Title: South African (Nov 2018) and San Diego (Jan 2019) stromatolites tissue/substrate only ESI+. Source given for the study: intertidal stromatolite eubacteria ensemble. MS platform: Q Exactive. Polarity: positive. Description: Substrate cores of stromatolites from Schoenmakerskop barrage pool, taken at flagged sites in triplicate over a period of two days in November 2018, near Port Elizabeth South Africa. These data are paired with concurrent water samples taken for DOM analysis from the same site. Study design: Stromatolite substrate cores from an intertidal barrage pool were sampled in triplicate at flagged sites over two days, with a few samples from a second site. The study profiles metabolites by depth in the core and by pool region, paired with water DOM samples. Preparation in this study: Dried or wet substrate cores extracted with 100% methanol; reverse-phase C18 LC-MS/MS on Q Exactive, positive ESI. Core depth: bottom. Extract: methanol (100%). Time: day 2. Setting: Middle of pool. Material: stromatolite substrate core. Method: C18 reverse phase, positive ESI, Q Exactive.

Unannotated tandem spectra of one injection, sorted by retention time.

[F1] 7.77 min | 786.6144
strong (>30%): 184.0732
medium (5-30%): 86.0965 124.9996 699.5531 786.6143
weak (<5%): 236.1489

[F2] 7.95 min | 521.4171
strong (>30%): 521.4164
medium (5-30%): 111.0440 477.3907
weak (<5%): 76.9051 113.9596 222.9196 342.2698 477.2733

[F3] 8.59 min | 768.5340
strong (>30%): 679.5226 768.5329
medium (5-30%): 218.7635 481.0715 592.4903 638.4944 751.5038
weak (<5%): 124.9191 175.0088 375.1562

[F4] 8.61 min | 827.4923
strong (>30%): 827.4941
medium (5-30%): 223.9627 311.1358 326.7918 397.1727 411.2842 422.4479 510.2564 657.3279 769.4490

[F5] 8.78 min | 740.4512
strong (>30%): 740.4517
medium (5-30%): 205.1200 335.1842 428.2596 578.3613 610.3882
weak (<5%): 141.8900 334.3573 445.1110 553.3484

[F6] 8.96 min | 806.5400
strong (>30%): 184.0731 806.5316
medium (5-30%): 86.0965 120.9869 124.9995 160.9822
weak (<5%): 118.9713 166.0711 374.0843 529.6310

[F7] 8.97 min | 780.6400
strong (>30%): 184.0733 252.1444 498.3772 516.3903 780.6353
medium (5-30%): 100.0755 118.0861 236.1505 454.3885
weak (<5%): 98.0280

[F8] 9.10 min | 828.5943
strong (>30%): 347.2187 741.5253
medium (5-30%): 828.5992
weak (<5%): 113.0595 325.8594 361.3596

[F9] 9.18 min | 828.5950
strong (>30%): 347.2191 741.5267
medium (5-30%): 587.4254 828.5920
weak (<5%): 769.5269

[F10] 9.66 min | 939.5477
strong (>30%): 556.1950 629.2241
medium (5-30%): 497.1819 569.2026
weak (<5%): 661.2498

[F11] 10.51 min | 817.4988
strong (>30%): 749.5161
medium (5-30%): 495.2919 539.2653
weak (<5%): 299.0715 455.2425 538.2640 748.0140

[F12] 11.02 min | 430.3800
strong (>30%): 164.0832 165.0909 430.3801
medium (5-30%): 136.0880 205.1227

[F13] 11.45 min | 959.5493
strong (>30%): 545.2159 621.2300 649.2244
medium (5-30%): 150.8237 527.2007 545.1411 577.2386 688.2939 766.1504 927.5336

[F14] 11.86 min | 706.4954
strong (>30%): 439.2031 495.2656 551.3282 607.3909 663.4534
medium (5-30%): 327.0782 383.1407

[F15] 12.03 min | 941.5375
strong (>30%): 527.2051
medium (5-30%): 499.2079 559.2307 581.2396 603.2225 631.2197 663.2485 815.2159 881.5123 941.5336

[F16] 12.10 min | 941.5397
strong (>30%): 527.2051
medium (5-30%): 559.2279 581.2368 603.2213 631.2142 881.5246 941.5275
weak (<5%): 217.7751 257.7809 765.8788

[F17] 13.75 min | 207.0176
strong (>30%): 115.9640
medium (5-30%): 116.9718 133.9745 165.9909 184.0014
weak (<5%): 156.9905 165.1135
